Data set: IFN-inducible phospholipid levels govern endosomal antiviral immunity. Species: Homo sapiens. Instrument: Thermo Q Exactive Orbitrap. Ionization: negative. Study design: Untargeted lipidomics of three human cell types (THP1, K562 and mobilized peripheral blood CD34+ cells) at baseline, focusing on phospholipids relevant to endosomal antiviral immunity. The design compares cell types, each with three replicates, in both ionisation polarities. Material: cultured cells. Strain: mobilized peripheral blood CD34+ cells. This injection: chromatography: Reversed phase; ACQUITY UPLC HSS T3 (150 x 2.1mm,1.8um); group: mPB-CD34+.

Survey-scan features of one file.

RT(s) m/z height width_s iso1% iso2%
69 851.016 2.1e6 8 22 -
69 799.003 2.0e6 8 23 -
69 470.989 1.8e6 8 - -
69 881.006 1.8e6 8 - -
69 320.998 1.4e6 8 - -
69 963.009 1.4e6 5 22 -
69 1059.030 1.2e6 5 - -
69 388.986 1.1e6 9 - -
69 1045.011 9.4e5 5 - -
69 702.984 8.4e5 9 - -
69 784.988 7.9e5 6 - -
69 1193.044 7.8e5 5 - -
69 866.989 7.8e5 6 - -
69 1015.023 7.2e5 6 - -
69 1097.028 5.9e5 6 - -
69 1141.034 5.6e5 5 - -
69 538.977 5.5e5 8 - -
69 746.991 5.5e5 5 - -
69 1275.049 5.0e5 5 - -
69 1127.014 4.5e5 5 - -
69 582.982 4.5e5 5 - -
69 948.992 4.4e5 6 - -
69 664.986 4.2e5 6 - -
69 306.982 3.7e5 8 - -
69 938.964 3.2e5 8 - -
69 732.974 3.1e5 5 - -
69 1030.994 3.0e5 5 - -
69 954.979 2.9e5 5 - -
69 919.006 2.7e5 5 - -
69 739.002 2.1e5 6 - -
70 632.954 8.0e5 9 - -
70 620.980 6.4e5 8 - -
70 754.999 4.0e5 8 - -
70 156.990 3.8e5 9 - -
70 837.003 3.6e5 8 - -
70 529.972 2.1e5 5 - -
71 358.996 2.3e6 12 - -
71 446.965 2.2e6 12 - -
71 276.993 1.4e6 12 - -
71 610.972 1.0e6 10 - -
